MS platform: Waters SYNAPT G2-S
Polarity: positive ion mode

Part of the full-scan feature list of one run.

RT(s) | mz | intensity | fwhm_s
14 | 296.905 | 3.4e2 | 27
26 | 325.059 | 1.9e2 | 24
46 | 211.106 | 1.5e3 | 24
46 | 166.098 | 1.4e3 | 20
46 | 256.093 | 1.3e3 | 17
46 | 155.082 | 7.6e2 | 35
46 | 196.963 | 6.9e2 | 48
50 | 144.066 | 1.2e3 | 28
50 | 114.092 | 1.1e3 | 23
50 | 187.108 | 1.1e3 | 20
50 | 265.085 | 8.5e2 | 25
50 | 259.077 | 4.4e2 | 25
50 | 186.076 | 3.8e2 | 23
54 | 226.069 | 1.4e3 | 20
54 | 183.077 | 1.2e3 | 16
54 | 146.118 | 9.2e2 | 23
54 | 173.961 | 8.2e2 | 40
54 | 261.988 | 8.2e2 | 20
54 | 232.987 | 4.3e2 | 15
59 | 160.097 | 1.7e3 | 20
59 | 250.038 | 1.6e3 | 15
59 | 364.063 | 1.5e3 | 15
59 | 230.981 | 1.5e3 | 12
59 | 272.123 | 1.3e3 | 15
59 | 173.056 | 1.0e3 | 15
59 | 245.098 | 9.3e2 | 23
59 | 242.101 | 8.3e2 | 28
59 | 111.009 | 7.1e2 | 28
59 | 145.967 | 6.8e2 | 15
59 | 189.039 | 6.7e2 | 28
62 | 194.081 | 1.8e3 | 16
62 | 164.071 | 1.5e3 | 23
62 | 197.006 | 1.3e3 | 20
62 | 378.139 | 1.2e3 | 23
62 | 283.165 | 1.1e3 | 20
62 | 354.128 | 9.2e2 | 15
62 | 154.086 | 9.0e2 | 33
62 | 224.053 | 8.9e2 | 28
62 | 177.067 | 8.4e2 | 23
62 | 124.991 | 8.1e2 | 16
62 | 261.094 | 7.9e2 | 28
62 | 230.081 | 7.9e2 | 15
62 | 298.056 | 6.0e2 | 28
66 | 185.103 | 1.8e3 | 23
66 | 383.094 | 1.6e3 | 15
66 | 143.035 | 1.5e3 | 25
66 | 172.097 | 1.4e3 | 20
66 | 222.074 | 1.3e3 | 15
66 | 200.091 | 5.6e2 | 15
66 | 243.160 | 5.3e2 | 16
66 | 183.085 | 4.6e2 | 36
66 | 332.112 | 4.5e2 | 15
66 | 152.108 | 4.3e2 | 20
70 | 168.029 | 1.6e3 | 16
70 | 274.103 | 1.4e3 | 16
70 | 169.097 | 1.1e3 | 25
70 | 442.105 | 1.1e3 | 13
70 | 227.140 | 9.6e2 | 16
70 | 208.061 | 9.4e2 | 33
70 | 350.123 | 5.5e2 | 15
70 | 193.930 | 4.4e2 | 40
70 | 309.080 | 3.9e2 | 33
70 | 190.085 | 3.7e2 | 21
74 | 230.138 | 1.7e3 | 16
74 | 149.071 | 1.3e3 | 20
74 | 163.087 | 1.3e3 | 16
74 | 303.071 | 1.3e3 | 20
74 | 167.081 | 1.2e3 | 33
74 | 164.986 | 5.3e2 | 28
78 | 185.092 | 1.8e3 | 24
78 | 164.107 | 1.8e3 | 21
78 | 196.097 | 1.7e3 | 36
78 | 229.032 | 1.4e3 | 39
78 | 196.058 | 1.3e3 | 16
78 | 230.103 | 1.2e3 | 21
78 | 137.060 | 1.2e3 | 28
78 | 288.144 | 1.1e3 | 28
78 | 215.102 | 9.0e2 | 13
78 | 184.098 | 8.8e2 | 36
78 | 144.992 | 5.6e2 | 28
78 | 174.055 | 5.3e2 | 20
78 | 128.043 | 5.1e2 | 40
78 | 347.034 | 5.1e2 | 23
78 | 141.959 | 4.1e2 | 33
82 | 261.098 | 1.5e3 | 12
82 | 113.964 | 1.2e3 | 43
82 | 222.038 | 8.8e2 | 28
82 | 126.972 | 4.4e2 | 36
82 | 215.971 | 4.2e2 | 20
82 | 116.975 | 3.7e2 | 33
82 | 112.956 | 3.2e2 | 24
82 | 218.929 | 2.7e2 | 20
87 | 140.082 | 1.2e3 | 15
87 | 137.988 | 1.0e3 | 48
87 | 413.265 | 7.5e2 | 31
87 | 151.922 | 5.5e2 | 23
87 | 159.957 | 4.9e2 | 33
87 | 158.961 | 3.6e2 | 33
90 | 359.036 | 1.7e3 | 15
90 | 195.912 | 9.7e2 | 31
90 | 182.997 | 8.9e2 | 20
93 | 155.081 | 1.8e3 | 12
93 | 295.089 | 1.5e3 | 31
93 | 128.071 | 8.0e2 | 59
98 | 140.071 | 1.8e3 | 61
98 | 161.071 | 8.4e2 | 20
98 | 385.120 | 6.0e2 | 20
102 | 283.140 | 8.5e2 | 36
106 | 158.081 | 1.8e3 | 20
106 | 213.087 | 1.8e3 | 16
106 | 193.098 | 1.3e3 | 40
110 | 453.099 | 1.8e3 | 20
110 | 302.067 | 1.7e3 | 25
110 | 226.070 | 1.6e3 | 28
110 | 200.128 | 1.4e3 | 33
110 | 426.142 | 1.2e3 | 37
110 | 162.092 | 1.2e3 | 29
110 | 122.060 | 1.1e3 | 24
115 | 216.102 | 1.7e3 | 54
115 | 168.102 | 1.7e3 | 33
115 | 134.097 | 1.6e3 | 40
115 | 413.106 | 1.5e3 | 20
115 | 156.077 | 1.2e3 | 29
115 | 408.127 | 1.2e3 | 45
115 | 288.087 | 9.7e2 | 37
118 | 249.124 | 1.8e3 | 25
118 | 396.129 | 1.8e3 | 29
118 | 169.050 | 1.8e3 | 20
118 | 210.076 | 1.8e3 | 33
118 | 267.084 | 1.6e3 | 34
118 | 437.103 | 1.5e3 | 20
118 | 368.098 | 1.5e3 | 24
118 | 167.118 | 1.4e3 | 25
118 | 427.120 | 1.4e3 | 17
118 | 182.118 | 1.3e3 | 33
118 | 297.095 | 1.3e3 | 15
118 | 400.124 | 1.2e3 | 29
118 | 386.146 | 9.4e2 | 37
118 | 238.143 | 8.8e2 | 29
122 | 439.122 | 1.7e3 | 41
122 | 452.155 | 1.7e3 | 29
122 | 280.117 | 1.6e3 | 25
122 | 187.074 | 1.6e3 | 17
122 | 121.065 | 1.6e3 | 49
122 | 411.124 | 1.4e3 | 25
122 | 218.118 | 1.3e3 | 17
122 | 257.081 | 9.7e2 | 45
127 | 425.103 | 1.7e3 | 25
127 | 175.075 | 1.1e3 | 74
127 | 211.095 | 1.1e3 | 50
130 | 235.059 | 1.8e3 | 37
130 | 371.097 | 1.4e3 | 44
130 | 245.081 | 1.3e3 | 60
135 | 183.065 | 1.7e3 | 54
135 | 318.134 | 1.5e3 | 32
135 | 179.107 | 8.3e2 | 42
143 | 395.130 | 1.7e3 | 20
143 | 215.125 | 1.6e3 | 15
143 | 449.105 | 1.5e3 | 29
143 | 224.030 | 1.5e3 | 12
143 | 253.105 | 1.5e3 | 32
143 | 119.086 | 1.3e3 | 65
143 | 419.094 | 1.2e3 | 60
143 | 290.139 | 1.1e3 | 25
143 | 465.135 | 1.0e3 | 25
143 | 436.124 | 6.7e2 | 17
147 | 183.100 | 1.5e3 | 33
147 | 139.076 | 1.5e3 | 54
147 | 275.090 | 9.9e2 | 40
147 | 253.142 | 7.3e2 | 57
150 | 289.113 | 1.7e3 | 28
150 | 305.100 | 1.6e3 | 29
150 | 291.121 | 1.1e3 | 35
150 | 273.074 | 8.8e2 | 57
150 | 433.108 | 8.2e2 | 60
150 | 283.152 | 7.6e2 | 32
155 | 107.086 | 1.8e3 | 49
155 | 131.086 | 1.5e3 | 52
155 | 229.086 | 8.8e2 | 40
155 | 403.098 | 7.9e2 | 28
159 | 277.142 | 1.5e3 | 32
159 | 259.097 | 1.4e3 | 28
159 | 295.151 | 1.2e3 | 60
159 | 453.171 | 1.0e3 | 28
159 | 301.074 | 9.8e2 | 81
159 | 103.055 | 9.8e2 | 73
159 | 219.137 | 8.5e2 | 40
159 | 332.111 | 7.2e2 | 28
159 | 471.182 | 6.8e2 | 78
159 | 323.147 | 5.7e2 | 28
164 | 365.120 | 1.1e3 | 48
164 | 193.122 | 1.0e3 | 45
164 | 173.096 | 9.2e2 | 25
164 | 163.112 | 7.1e2 | 60
164 | 177.128 | 5.1e2 | 53
167 | 147.080 | 1.7e3 | 53
167 | 483.146 | 1.3e3 | 20
167 | 290.101 | 7.5e2 | 32
167 | 273.113 | 7.3e2 | 37
167 | 237.148 | 4.2e2 | 20
